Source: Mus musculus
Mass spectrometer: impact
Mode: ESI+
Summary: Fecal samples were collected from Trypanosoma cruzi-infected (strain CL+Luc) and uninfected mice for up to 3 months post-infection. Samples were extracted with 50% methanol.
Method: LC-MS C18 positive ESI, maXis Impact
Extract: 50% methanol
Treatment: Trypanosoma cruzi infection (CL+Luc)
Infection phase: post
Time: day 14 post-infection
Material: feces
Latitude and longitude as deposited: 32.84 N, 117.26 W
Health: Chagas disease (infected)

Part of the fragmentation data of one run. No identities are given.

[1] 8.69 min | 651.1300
89.064 | 0.166
99.084 | 0.298
115.079 | 0.183
117.096 | 0.719
133.090 | 0.436
157.127 | 0.229
175.137 | 0.517
177.115 | 0.205
233.180 | 0.291
313.202 | 0.176
331.208 | 0.161
349.184 | 0.151
371.239 | 0.118
375.237 | 0.137
389.251 | 0.299
390.258 | 0.122
407.229 | 0.124
433.281 | 0.150
447.291 | 0.491
465.269 | 0.146
505.335 | 0.412
563.374 | 0.404
581.351 | 0.244
607.406 | 0.160
621.421 | 0.251
639.397 | 0.196
648.757 | 0.985
649.090 | 1.000
649.430 | 0.915

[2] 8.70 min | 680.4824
87.048 | 0.097
99.085 | 0.102
115.080 | 0.129
117.095 | 0.301
133.089 | 0.187
157.127 | 0.125
175.136 | 0.298
233.177 | 0.127
313.199 | 0.097
331.210 | 0.091
389.254 | 0.148
433.267 | 0.081
437.236 | 0.120
447.295 | 0.226
462.285 | 0.073
491.303 | 0.064
505.335 | 0.195
506.335 | 0.083
520.324 | 0.088
549.352 | 0.104
553.320 | 0.065
563.378 | 0.185
578.370 | 0.064
607.391 | 0.066
611.363 | 0.076
621.419 | 0.170
636.408 | 0.063
654.105 | 0.063
654.434 | 0.144
654.770 | 0.131
655.104 | 0.082
669.402 | 0.094
677.414 | 0.078
678.109 | 0.932
678.443 | 1.000
678.779 | 0.619

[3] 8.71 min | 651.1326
87.048 | 0.144
89.064 | 0.180
99.084 | 0.240
115.080 | 0.291
117.095 | 0.628
133.090 | 0.292
144.082 | 0.130
157.108 | 0.190
157.126 | 0.225
175.136 | 0.306
177.116 | 0.125
233.178 | 0.158
313.203 | 0.122
331.207 | 0.156
349.184 | 0.173
371.238 | 0.124
389.252 | 0.387
407.227 | 0.208
418.257 | 0.189
419.263 | 0.138
445.281 | 0.115
447.289 | 0.575
465.268 | 0.113
476.296 | 0.125
491.317 | 0.122
505.334 | 0.364
506.339 | 0.150
523.316 | 0.135
563.375 | 0.333
581.351 | 0.137
621.417 | 0.346
625.086 | 0.136
639.389 | 0.222
648.758 | 0.793
649.092 | 1.000
649.428 | 0.792

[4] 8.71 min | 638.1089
87.048 | 0.264
89.063 | 0.319
99.085 | 0.316
115.079 | 0.280
117.096 | 1.000
133.090 | 0.500
157.128 | 0.443
175.137 | 0.721
177.117 | 0.292
233.179 | 0.450
313.199 | 0.323
331.211 | 0.264
363.202 | 0.346
371.243 | 0.266
389.252 | 0.613
419.266 | 0.316
421.242 | 0.234
433.281 | 0.241
447.293 | 0.719
448.299 | 0.212
463.290 | 0.244
479.284 | 0.223
505.336 | 0.496
563.378 | 0.439
607.404 | 0.298
621.417 | 0.401
623.401 | 0.250
634.754 | 0.806
635.090 | 0.836
635.421 | 0.920
635.659 | 0.538
635.753 | 0.261
635.911 | 0.470
636.162 | 0.274
636.411 | 0.211

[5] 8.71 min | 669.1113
89.063 | 0.045
99.084 | 0.069
115.078 | 0.061
117.095 | 0.161
133.090 | 0.062
144.082 | 0.047
157.126 | 0.048
166.094 | 0.041
175.136 | 0.119
177.117 | 0.051
233.178 | 0.052
313.200 | 0.075
371.237 | 0.050
382.229 | 0.049
389.253 | 0.122
393.213 | 0.072
411.249 | 0.059
411.752 | 0.043
429.284 | 0.040
447.293 | 0.189
451.249 | 0.040
469.291 | 0.060
498.311 | 0.068
505.335 | 0.135
506.339 | 0.040
509.293 | 0.049
556.359 | 0.049
563.377 | 0.139
567.335 | 0.064
621.417 | 0.077
622.418 | 0.051
625.378 | 0.049
665.447 | 0.041
669.111 | 1.000

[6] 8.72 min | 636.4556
87.048 | 0.185
89.064 | 0.281
99.085 | 0.272
115.079 | 0.281
117.095 | 0.799
133.091 | 0.475
157.126 | 0.369
175.137 | 0.698
177.116 | 0.258
186.128 | 0.238
233.178 | 0.192
305.158 | 0.200
313.201 | 0.240
331.210 | 0.211
371.242 | 0.290
389.253 | 0.528
421.243 | 0.193
433.277 | 0.211
447.294 | 0.576
454.286 | 0.238
463.286 | 0.202
491.318 | 0.173
505.334 | 0.495
512.330 | 0.183
537.329 | 0.184
563.375 | 0.396
595.373 | 0.191
609.380 | 0.178
621.422 | 0.327
622.420 | 0.195
634.082 | 0.699
634.415 | 1.000
634.749 | 0.629

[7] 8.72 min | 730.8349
87.049 | 0.188
89.064 | 0.235
99.085 | 0.384
115.079 | 0.254
117.095 | 0.600
133.090 | 0.591
144.082 | 0.121
157.126 | 0.387
166.093 | 0.122
175.138 | 0.557
177.117 | 0.311
233.178 | 0.248
291.222 | 0.108
377.218 | 0.126
393.209 | 0.155
433.277 | 0.121
435.258 | 0.182
447.290 | 0.106
505.333 | 0.163
535.346 | 0.121
551.338 | 0.119
567.338 | 0.121
609.381 | 0.127
637.414 | 0.110
653.410 | 0.107
667.425 | 0.142
695.454 | 0.126
711.451 | 0.136
725.466 | 0.143
727.141 | 0.338
727.474 | 1.000
727.812 | 0.506
727.976 | 0.504
728.145 | 0.210
728.486 | 0.575
728.999 | 0.408

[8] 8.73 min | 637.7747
87.048 | 0.321
89.065 | 0.190
99.085 | 0.236
115.080 | 0.359
117.095 | 1.000
133.089 | 0.507
157.125 | 0.256
175.137 | 0.644
177.115 | 0.169
233.176 | 0.377
305.159 | 0.201
313.198 | 0.235
363.201 | 0.265
389.251 | 0.613
421.243 | 0.167
425.262 | 0.304
433.278 | 0.223
447.293 | 0.863
454.284 | 0.245
479.285 | 0.266
483.305 | 0.227
491.318 | 0.191
505.336 | 0.560
537.323 | 0.202
563.373 | 0.428
595.364 | 0.312
607.402 | 0.185
621.417 | 0.425
634.416 | 0.821
634.749 | 0.609
635.089 | 0.459
635.419 | 0.516
635.660 | 0.357
635.909 | 0.295

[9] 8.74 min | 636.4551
99.083 | 0.148
115.079 | 0.178
117.095 | 0.593
133.090 | 0.275
144.081 | 0.143
157.126 | 0.246
175.137 | 0.459
177.115 | 0.149
233.178 | 0.264
305.160 | 0.167
313.200 | 0.193
331.213 | 0.144
363.200 | 0.205
367.223 | 0.148
389.251 | 0.386
421.246 | 0.177
429.283 | 0.139
433.276 | 0.150
447.295 | 0.595
491.319 | 0.129
505.337 | 0.456
537.332 | 0.145
563.377 | 0.488
595.367 | 0.221
607.401 | 0.145
621.417 | 0.331
622.423 | 0.134
634.085 | 0.842
634.417 | 1.000
634.750 | 0.660

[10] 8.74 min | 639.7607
89.064 | 0.052
99.084 | 0.075
115.079 | 0.040
117.095 | 0.135
133.089 | 0.094
157.127 | 0.068
175.137 | 0.116
177.116 | 0.038
186.128 | 0.040
233.177 | 0.054
255.159 | 0.040
305.160 | 0.039
313.202 | 0.058
331.210 | 0.063
363.200 | 0.065
371.242 | 0.042
389.252 | 0.166
396.244 | 0.042
421.241 | 0.050
425.266 | 0.062
429.284 | 0.040
447.292 | 0.152
454.289 | 0.049
483.312 | 0.064
505.335 | 0.153
512.325 | 0.052
563.378 | 0.104
564.379 | 0.042
595.369 | 0.078
621.419 | 0.093
637.422 | 0.057
639.759 | 1.000

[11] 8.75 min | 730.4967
87.048 | 0.119
89.065 | 0.155
99.084 | 0.172
108.089 | 0.086
115.079 | 0.190
117.095 | 0.359
133.091 | 0.288
144.081 | 0.110
157.125 | 0.130
166.095 | 0.069
175.136 | 0.333
177.116 | 0.219
221.141 | 0.076
233.178 | 0.153
389.247 | 0.105
405.246 | 0.088
419.262 | 0.079
447.294 | 0.097
477.298 | 0.073
505.328 | 0.119
507.316 | 0.071
549.364 | 0.073
563.376 | 0.081
593.381 | 0.084
607.396 | 0.073
637.409 | 0.072
651.426 | 0.068
725.460 | 0.078
726.804 | 0.334
727.141 | 0.524
727.474 | 1.000
727.810 | 0.309
727.980 | 0.413
728.142 | 0.147
728.484 | 0.351
728.994 | 0.211

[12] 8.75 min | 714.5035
87.050 | 0.193
89.064 | 0.232
99.085 | 0.354
115.078 | 0.415
117.095 | 0.811
133.090 | 0.506
144.080 | 0.215
157.126 | 0.199
175.137 | 0.553
177.115 | 0.397
233.178 | 0.327
389.244 | 0.196
391.233 | 0.153
419.268 | 0.148
435.256 | 0.194
447.286 | 0.166
521.327 | 0.148
551.339 | 0.164
563.373 | 0.212
579.364 | 0.154
593.390 | 0.190
609.385 | 0.151
623.398 | 0.146
651.432 | 0.154
653.407 | 0.193
667.422 | 0.167
681.436 | 0.145
695.448 | 0.155
709.468 | 0.157
711.447 | 0.229
712.126 | 0.730
712.463 | 0.939
712.802 | 1.000

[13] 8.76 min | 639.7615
87.049 | 0.049
89.065 | 0.050
99.085 | 0.060
117.095 | 0.190
133.090 | 0.072
157.126 | 0.047
175.137 | 0.117
233.179 | 0.040
313.200 | 0.062
331.211 | 0.047
363.201 | 0.069
367.224 | 0.047
371.243 | 0.051
389.252 | 0.120
390.254 | 0.035
396.243 | 0.047
409.273 | 0.034
421.241 | 0.052
425.266 | 0.043
438.289 | 0.034
447.295 | 0.191
448.299 | 0.034
454.284 | 0.051
479.281 | 0.053
483.303 | 0.040
505.337 | 0.151
512.331 | 0.056
537.323 | 0.066
563.377 | 0.125
595.369 | 0.055
621.420 | 0.096
622.430 | 0.044
639.760 | 1.000

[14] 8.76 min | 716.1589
87.048 | 0.349
89.064 | 0.231
99.084 | 0.461
115.080 | 0.321
117.095 | 1.000
133.090 | 0.383
144.080 | 0.143
157.126 | 0.606
166.094 | 0.218
175.137 | 0.653
177.117 | 0.339
233.178 | 0.374
313.204 | 0.141
363.204 | 0.143
389.251 | 0.179
395.252 | 0.141
405.247 | 0.202
433.282 | 0.173
449.271 | 0.161
463.291 | 0.146
477.303 | 0.156
493.299 | 0.150
505.332 | 0.240
563.371 | 0.156
565.360 | 0.164
639.391 | 0.158
651.437 | 0.230
681.437 | 0.191
683.425 | 0.141
709.469 | 0.210
712.464 | 0.481
712.800 | 0.797
713.135 | 0.733
713.473 | 0.260
713.809 | 0.243
714.111 | 0.202

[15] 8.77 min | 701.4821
87.049 | 0.307
89.064 | 0.285
99.085 | 0.637
115.079 | 0.395
117.095 | 1.000
133.091 | 0.546
151.089 | 0.202
157.127 | 0.465
175.137 | 0.788
177.116 | 0.457
233.178 | 0.319
355.073 | 0.198
389.248 | 0.191
391.233 | 0.224
405.248 | 0.213
410.257 | 0.195
419.266 | 0.213
449.278 | 0.237
463.289 | 0.193
521.326 | 0.220
535.349 | 0.214
551.344 | 0.208
579.374 | 0.300
609.381 | 0.249
637.413 | 0.244
639.396 | 0.223
651.427 | 0.210
653.413 | 0.195
681.439 | 0.208
697.791 | 0.212
698.124 | 0.827
698.462 | 0.959
698.797 | 0.620
699.125 | 0.360
699.461 | 0.371
699.980 | 0.258

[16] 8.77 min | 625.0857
81.036 | 0.049
87.049 | 0.046
89.065 | 0.046
115.079 | 0.068
117.095 | 0.154
133.091 | 0.088
157.126 | 0.062
175.136 | 0.126
177.117 | 0.059
255.161 | 0.051
313.200 | 0.071
319.176 | 0.049
331.214 | 0.056
374.232 | 0.048
375.237 | 0.052
377.218 | 0.050
389.253 | 0.139
403.251 | 0.057
409.266 | 0.054
432.274 | 0.053
433.272 | 0.049
447.294 | 0.162
448.296 | 0.053
490.311 | 0.066
491.322 | 0.056
505.333 | 0.130
519.334 | 0.058
551.343 | 0.077
563.377 | 0.100
609.383 | 0.093
621.420 | 0.121
622.032 | 0.061
622.416 | 0.060
623.401 | 0.058
625.084 | 1.000

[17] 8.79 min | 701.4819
87.048 | 0.341
89.064 | 0.463
99.085 | 0.542
115.080 | 0.454
117.095 | 1.000
133.090 | 0.654
157.127 | 0.337
175.137 | 0.637
177.117 | 0.405
233.179 | 0.390
355.072 | 0.203
391.231 | 0.219
405.248 | 0.174
419.264 | 0.270
447.293 | 0.257
449.276 | 0.241
463.288 | 0.184
477.306 | 0.278
505.331 | 0.323
563.369 | 0.281
565.356 | 0.223
579.366 | 0.188
593.389 | 0.193
621.420 | 0.220
623.400 | 0.175
637.413 | 0.182
639.389 | 0.181
651.426 | 0.172
667.425 | 0.205
681.441 | 0.226
695.454 | 0.243
697.792 | 0.225
698.128 | 0.502
698.461 | 0.922
698.796 | 0.273
699.471 | 0.346

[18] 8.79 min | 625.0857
89.064 | 0.042
99.085 | 0.058
115.079 | 0.064
117.095 | 0.146
133.091 | 0.094
151.088 | 0.040
157.126 | 0.043
175.136 | 0.093
233.178 | 0.056
313.201 | 0.066
319.176 | 0.055
331.213 | 0.055
371.244 | 0.046
374.230 | 0.058
377.216 | 0.056
389.254 | 0.164
403.254 | 0.057
432.276 | 0.067
433.279 | 0.055
435.258 | 0.062
447.294 | 0.155
461.293 | 0.065
490.316 | 0.057
490.814 | 0.044
491.322 | 0.044
493.297 | 0.060
505.336 | 0.130
506.335 | 0.051
551.343 | 0.063
563.375 | 0.109
609.384 | 0.102
621.419 | 0.120
622.030 | 0.051
622.423 | 0.040
625.084 | 1.000

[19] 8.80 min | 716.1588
87.049 | 0.260
89.064 | 0.276
99.085 | 0.245
115.081 | 0.317
117.096 | 1.000
133.090 | 0.497
157.127 | 0.276
166.092 | 0.138
175.137 | 0.654
177.115 | 0.269
186.129 | 0.124
233.178 | 0.351
375.236 | 0.141
389.251 | 0.217
437.241 | 0.147
447.293 | 0.240
491.322 | 0.133
505.338 | 0.325
507.311 | 0.128
535.344 | 0.153
549.358 | 0.136
563.373 | 0.201
597.345 | 0.164
621.415 | 0.199
655.390 | 0.156
665.440 | 0.124
667.430 | 0.142
679.455 | 0.191
697.440 | 0.154
712.466 | 0.667
712.802 | 0.677
713.132 | 0.615
713.422 | 0.151
713.471 | 0.216
714.442 | 0.210

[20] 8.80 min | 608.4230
87.048 | 0.312
89.064 | 0.331
99.084 | 0.283
108.092 | 0.257
115.080 | 0.401
117.095 | 1.000
133.091 | 0.514
157.125 | 0.436
175.136 | 0.773
177.117 | 0.326
186.130 | 0.260
233.178 | 0.339
313.203 | 0.466
331.209 | 0.347
333.191 | 0.341
371.242 | 0.302
389.256 | 0.867
391.230 | 0.451
402.262 | 0.251
410.260 | 0.312
439.282 | 0.276
447.294 | 0.756
448.301 | 0.235
449.272 | 0.496
468.306 | 0.286
497.329 | 0.232
505.337 | 0.679
507.318 | 0.446
549.361 | 0.238
563.374 | 0.393
565.352 | 0.243
605.068 | 0.434
605.404 | 0.588
605.737 | 0.594

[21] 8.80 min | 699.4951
87.050 | 0.180
99.085 | 0.240
115.079 | 0.193
117.095 | 0.641
133.090 | 0.422
144.080 | 0.170
157.126 | 0.242
175.137 | 0.444
177.116 | 0.235
233.179 | 0.179
349.180 | 0.112
361.219 | 0.128
389.251 | 0.174
433.283 | 0.112
437.240 | 0.117
447.294 | 0.194
477.302 | 0.127
505.333 | 0.260
549.356 | 0.125
563.377 | 0.128
579.378 | 0.123
593.385 | 0.138
595.365 | 0.121
607.385 | 0.141
621.414 | 0.207
665.447 | 0.111
669.405 | 0.121
673.787 | 0.158
681.439 | 0.166
696.462 | 0.148
697.456 | 0.798
697.791 | 1.000

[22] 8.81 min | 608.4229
81.036 | 0.223
87.048 | 0.226
89.064 | 0.313
99.084 | 0.386
115.079 | 0.233
117.096 | 1.000
133.090 | 0.442
157.125 | 0.371
175.137 | 0.590
186.127 | 0.230
233.177 | 0.260
313.201 | 0.204
331.211 | 0.252
333.194 | 0.251
371.245 | 0.249
389.254 | 0.718
391.236 | 0.377
409.271 | 0.237
410.261 | 0.252
447.292 | 0.642
448.295 | 0.211
449.273 | 0.364
468.298 | 0.217
491.319 | 0.235
497.323 | 0.223
505.336 | 0.643
507.313 | 0.257
563.376 | 0.494
565.351 | 0.244
605.066 | 0.507
605.406 | 0.680
605.733 | 0.273

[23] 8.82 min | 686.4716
87.049 | 0.198
89.063 | 0.304
99.085 | 0.336
115.079 | 0.316
117.095 | 0.922
133.090 | 0.498
157.126 | 0.352
175.137 | 0.775
177.115 | 0.269
233.179 | 0.413
361.216 | 0.150
389.249 | 0.251
391.234 | 0.189
405.247 | 0.190
419.268 | 0.209
447.292 | 0.201
477.303 | 0.266
505.333 | 0.184
507.318 | 0.171
535.348 | 0.166
565.360 | 0.232
593.388 | 0.203
595.373 | 0.159
607.402 | 0.151
609.387 | 0.159
621.410 | 0.167
623.398 | 0.212
637.419 | 0.194
651.428 | 0.196
681.444 | 0.205
682.777 | 0.156
683.116 | 0.411
683.448 | 1.000
683.790 | 0.636
684.120 | 0.505
684.456 | 0.365

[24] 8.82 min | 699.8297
87.049 | 0.185
89.064 | 0.162
99.084 | 0.194
115.079 | 0.209
117.095 | 0.486
133.090 | 0.244
144.081 | 0.150
151.088 | 0.105
157.127 | 0.275
175.137 | 0.372
177.116 | 0.203
186.128 | 0.093
233.176 | 0.177
347.204 | 0.102
389.249 | 0.132
419.263 | 0.133
433.275 | 0.129
437.236 | 0.102
447.289 | 0.267
448.300 | 0.093
491.309 | 0.122
495.277 | 0.099
505.335 | 0.241
549.355 | 0.164
563.377 | 0.162
593.387 | 0.105
607.398 | 0.109
621.415 | 0.144
623.404 | 0.110
665.437 | 0.128
669.401 | 0.103
673.780 | 0.149
679.462 | 0.186
697.456 | 0.762
697.790 | 1.000
698.128 | 0.734

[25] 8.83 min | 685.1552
87.050 | 0.162
89.063 | 0.220
99.084 | 0.322
115.079 | 0.229
117.095 | 0.680
133.090 | 0.375
157.128 | 0.236
175.137 | 0.583
177.117 | 0.207
233.177 | 0.264
405.246 | 0.172
419.265 | 0.175
433.283 | 0.140
447.289 | 0.290
463.293 | 0.172
477.302 | 0.171
505.332 | 0.181
521.330 | 0.148
535.347 | 0.182
563.377 | 0.194
579.368 | 0.147
593.389 | 0.179
607.404 | 0.145
621.418 | 0.241
623.405 | 0.149
637.416 | 0.144
651.431 | 0.194
653.413 | 0.147
667.430 | 0.147
679.460 | 0.172
681.434 | 0.169
682.779 | 0.589
683.114 | 0.608
683.192 | 0.142
683.447 | 1.000

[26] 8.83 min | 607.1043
87.049 | 0.259
89.065 | 0.362
99.086 | 0.440
108.090 | 0.224
115.079 | 0.361
117.096 | 0.733
157.108 | 0.266
157.127 | 0.300
175.137 | 0.702
177.115 | 0.294
233.177 | 0.382
313.202 | 0.314
331.215 | 0.274
333.191 | 0.305
371.244 | 0.225
381.243 | 0.238
389.252 | 0.814
390.257 | 0.218
391.234 | 0.567
410.759 | 0.209
433.283 | 0.221
439.281 | 0.302
447.296 | 0.859
448.295 | 0.312
449.271 | 0.295
468.302 | 0.241
497.319 | 0.207
505.337 | 0.762
506.339 | 0.282
507.316 | 0.271
563.379 | 0.600
564.383 | 0.215
565.360 | 0.380
604.732 | 0.940
605.064 | 1.000
605.402 | 0.893

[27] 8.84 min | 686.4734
87.049 | 0.235
89.064 | 0.373
99.085 | 0.285
115.079 | 0.291
117.095 | 0.872
133.090 | 0.354
144.083 | 0.154
157.126 | 0.366
175.137 | 0.574
177.115 | 0.255
233.178 | 0.349
361.219 | 0.140
389.254 | 0.285
393.208 | 0.162
419.261 | 0.188
433.278 | 0.177
447.293 | 0.386
449.275 | 0.147
477.309 | 0.175
505.336 | 0.305
563.373 | 0.248
565.360 | 0.166
579.376 | 0.171
621.422 | 0.144
679.459 | 0.198
681.439 | 0.158
682.785 | 0.161
683.115 | 0.649
683.448 | 1.000
683.788 | 0.603
684.118 | 0.281
684.447 | 0.182
684.765 | 0.152

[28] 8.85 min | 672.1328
87.049 | 0.376
89.065 | 0.326
99.085 | 0.365
115.080 | 0.257
117.095 | 0.932
133.091 | 0.595
157.126 | 0.386
175.138 | 0.653
177.116 | 0.412
233.179 | 0.334
347.208 | 0.203
389.250 | 0.255
391.233 | 0.317
405.245 | 0.260
419.265 | 0.228
439.283 | 0.206
447.290 | 0.223
477.306 | 0.323
505.332 | 0.241
521.332 | 0.215
535.346 | 0.275
579.384 | 0.301
593.383 | 0.244
609.382 | 0.200
621.415 | 0.229
651.432 | 0.195
668.432 | 0.273
668.777 | 0.646
669.114 | 1.000
669.445 | 0.757
669.776 | 0.323
669.942 | 0.221
670.094 | 0.271
670.454 | 0.503

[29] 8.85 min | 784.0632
87.049 | 0.078
99.084 | 0.168
108.091 | 0.111
115.080 | 0.173
117.095 | 0.521
137.110 | 0.107
157.108 | 0.175
157.126 | 0.235
175.137 | 0.469
176.140 | 0.077
186.127 | 0.189
215.149 | 0.094
233.178 | 0.319
291.219 | 0.107
313.202 | 0.151
331.211 | 0.161
371.240 | 0.088
389.254 | 0.415
390.260 | 0.098
447.296 | 0.458
448.297 | 0.150
505.337 | 0.489
506.339 | 0.112
563.378 | 0.436
564.383 | 0.116
621.418 | 0.385
622.424 | 0.146
679.461 | 0.320
680.467 | 0.135
737.504 | 0.292
738.507 | 0.105
780.850 | 0.816
781.184 | 1.000
781.518 | 0.742
781.852 | 0.442
782.187 | 0.167

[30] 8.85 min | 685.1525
87.049 | 0.212
89.064 | 0.181
99.084 | 0.242
115.078 | 0.280
117.095 | 0.490
133.090 | 0.285
157.126 | 0.274
175.137 | 0.596
177.117 | 0.204
197.117 | 0.112
233.179 | 0.262
313.203 | 0.125
349.185 | 0.118
389.250 | 0.228
391.236 | 0.126
393.215 | 0.135
419.261 | 0.122
447.294 | 0.267
469.294 | 0.129
477.304 | 0.161
491.316 | 0.139
505.334 | 0.298
507.323 | 0.112
556.352 | 0.116
563.376 | 0.270
567.336 | 0.118
593.386 | 0.131
607.401 | 0.113
621.416 | 0.277
623.393 | 0.122
625.378 | 0.132
679.464 | 0.159
682.779 | 0.837
683.114 | 0.739
683.191 | 0.133
683.447 | 1.000

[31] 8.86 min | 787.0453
87.049 | 0.023
99.085 | 0.031
115.079 | 0.022
117.095 | 0.105
157.107 | 0.044
157.126 | 0.032
175.137 | 0.101
177.119 | 0.018
186.127 | 0.062
215.150 | 0.024
233.178 | 0.050
244.169 | 0.020
291.219 | 0.015
313.202 | 0.037
331.214 | 0.034
371.240 | 0.022
389.253 | 0.099
390.255 | 0.020
429.284 | 0.017
447.295 | 0.130
448.300 | 0.034
503.322 | 0.021
505.337 | 0.108
506.340 | 0.035
561.361 | 0.018
563.378 | 0.118
564.380 | 0.035
619.404 | 0.017
621.420 | 0.111
622.422 | 0.033
679.461 | 0.080
680.465 | 0.032
737.503 | 0.067
738.507 | 0.030
785.532 | 0.069
787.044 | 1.000

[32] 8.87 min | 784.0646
87.049 | 0.132
99.084 | 0.192
108.090 | 0.124
115.080 | 0.235
117.095 | 0.668
137.111 | 0.075
157.108 | 0.254
157.125 | 0.269
175.137 | 0.466
186.129 | 0.273
215.150 | 0.145
233.178 | 0.353
291.219 | 0.090
313.202 | 0.158
331.213 | 0.196
371.241 | 0.120
389.253 | 0.483
390.258 | 0.116
447.296 | 0.587
448.297 | 0.136
505.337 | 0.572
506.339 | 0.154
563.378 | 0.527
564.380 | 0.188
621.418 | 0.473
622.424 | 0.149
679.459 | 0.399
680.464 | 0.162
737.502 | 0.291
738.504 | 0.139
780.849 | 0.875
781.182 | 1.000
781.521 | 0.659
781.853 | 0.363
782.188 | 0.141
782.520 | 0.091

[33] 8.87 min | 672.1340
87.049 | 0.229
89.063 | 0.217
99.084 | 0.370
115.079 | 0.197
117.095 | 1.000
133.090 | 0.609
157.126 | 0.373
175.137 | 0.668
177.115 | 0.228
233.180 | 0.262
349.182 | 0.177
389.250 | 0.283
419.263 | 0.207
447.289 | 0.300
463.290 | 0.192
477.309 | 0.168
493.303 | 0.193
505.333 | 0.370
563.375 | 0.230
593.387 | 0.240
609.383 | 0.173
621.409 | 0.230
623.396 | 0.186
639.399 | 0.186
668.443 | 0.196
668.772 | 0.567
669.107 | 0.573
669.446 | 0.431
669.772 | 0.171
670.450 | 0.268

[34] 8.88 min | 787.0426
87.048 | 0.019
99.084 | 0.031
115.079 | 0.022
117.095 | 0.105
157.108 | 0.054
157.123 | 0.035
175.137 | 0.093
186.128 | 0.062
215.149 | 0.032
233.178 | 0.053
244.170 | 0.018
255.160 | 0.013
313.201 | 0.034
331.212 | 0.039
371.241 | 0.024
389.253 | 0.095
390.256 | 0.018
429.281 | 0.013
447.293 | 0.125
448.302 | 0.031
503.320 | 0.020
505.336 | 0.118
506.339 | 0.040
561.361 | 0.018
563.378 | 0.108
564.382 | 0.034
619.402 | 0.015
621.420 | 0.119
622.423 | 0.030
679.461 | 0.081
680.462 | 0.033
737.505 | 0.070
738.506 | 0.026
766.507 | 0.016
785.530 | 0.050
787.044 | 1.000

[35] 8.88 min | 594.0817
99.084 | 0.448
117.095 | 0.570
133.090 | 0.289
157.124 | 0.366
175.137 | 0.597
186.129 | 0.341
233.177 | 0.424
313.201 | 0.296
331.210 | 0.412
371.243 | 0.275
388.244 | 0.376
389.255 | 1.000
390.262 | 0.356
405.247 | 0.498
409.270 | 0.288
417.267 | 0.293
431.277 | 0.281
433.281 | 0.326
446.286 | 0.279
447.295 | 0.963
448.295 | 0.347
463.290 | 0.338
475.311 | 0.242
504.328 | 0.364
505.338 | 0.754
506.342 | 0.357
521.332 | 0.449
549.369 | 0.236
563.379 | 0.595
564.386 | 0.323
579.376 | 0.537
591.385 | 0.617
591.636 | 0.379
591.885 | 0.342

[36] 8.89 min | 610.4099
81.036 | 0.042
99.086 | 0.045
117.095 | 0.131
133.091 | 0.054
157.109 | 0.044
175.136 | 0.079
177.116 | 0.048
186.128 | 0.039
233.179 | 0.048
313.203 | 0.068
331.209 | 0.063
333.187 | 0.051
371.243 | 0.061
380.245 | 0.050
381.239 | 0.046
389.253 | 0.121
391.237 | 0.097
439.279 | 0.046
447.295 | 0.212
448.293 | 0.044
449.272 | 0.065
468.303 | 0.039
468.800 | 0.038
497.320 | 0.066
505.333 | 0.129
507.318 | 0.083
563.379 | 0.124
564.380 | 0.038
565.358 | 0.066
607.404 | 0.038
610.409 | 1.000

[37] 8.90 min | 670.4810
87.048 | 0.249
89.064 | 0.258
99.085 | 0.224
108.090 | 0.164
115.079 | 0.376
117.095 | 0.696
133.090 | 0.562
144.080 | 0.222
157.126 | 0.396
175.136 | 0.539
177.116 | 0.226
233.179 | 0.322
313.198 | 0.177
349.186 | 0.180
389.251 | 0.379
407.225 | 0.167
419.264 | 0.189
433.277 | 0.148
446.287 | 0.199
447.293 | 0.531
465.268 | 0.174
476.303 | 0.172
477.302 | 0.153
505.335 | 0.521
535.350 | 0.170
549.359 | 0.160
563.376 | 0.419
621.412 | 0.227
639.398 | 0.279
651.432 | 0.142
668.108 | 0.901
668.441 | 1.000
668.773 | 0.837

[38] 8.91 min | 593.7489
99.085 | 0.225
108.091 | 0.263
115.080 | 0.254
117.095 | 0.512
133.090 | 0.335
157.125 | 0.210
175.137 | 0.297
233.179 | 0.272
313.200 | 0.331
331.212 | 0.257
347.206 | 0.215
371.241 | 0.217
388.250 | 0.202
389.251 | 0.643
390.259 | 0.184
405.245 | 0.374
445.279 | 0.187
446.283 | 0.207
447.294 | 1.000
463.288 | 0.276
475.309 | 0.179
475.807 | 0.176
505.333 | 0.636
506.341 | 0.307
521.331 | 0.283
563.382 | 0.559
579.372 | 0.390
590.391 | 0.217
590.728 | 0.343
591.391 | 0.331
591.637 | 0.329
591.880 | 0.189

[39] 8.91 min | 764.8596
87.048 | 0.155
89.064 | 0.135
99.085 | 0.339
115.080 | 0.184
117.095 | 0.621
133.089 | 0.233
157.126 | 0.261
175.136 | 0.519
177.117 | 0.128
186.129 | 0.173
233.177 | 0.259
313.200 | 0.135
371.242 | 0.132
380.247 | 0.138
389.254 | 0.222
409.267 | 0.262
438.291 | 0.294
438.790 | 0.132
447.295 | 0.202
467.312 | 0.316
467.811 | 0.195
496.332 | 0.284
505.335 | 0.231
525.354 | 0.200
525.854 | 0.133
554.377 | 0.177
554.872 | 0.133
563.377 | 0.221
621.419 | 0.196
679.463 | 0.213
737.511 | 0.222
761.160 | 0.376
761.499 | 0.334
761.833 | 0.235
762.173 | 0.167
764.864 | 1.000

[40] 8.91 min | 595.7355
87.048 | 0.032
99.086 | 0.035
115.078 | 0.028
117.094 | 0.085
133.089 | 0.059
157.106 | 0.031
157.128 | 0.049
175.136 | 0.073
186.128 | 0.032
313.202 | 0.050
331.209 | 0.065
347.205 | 0.031
375.234 | 0.037
380.248 | 0.034
388.249 | 0.032
389.253 | 0.135
405.248 | 0.092
409.268 | 0.033
417.266 | 0.083
446.286 | 0.061
446.792 | 0.043
447.293 | 0.145
448.298 | 0.039
463.288 | 0.056
475.311 | 0.028
505.334 | 0.127
506.340 | 0.039
521.328 | 0.038
549.361 | 0.032
562.365 | 0.032
563.377 | 0.080
564.381 | 0.036
579.374 | 0.052
595.733 | 1.000
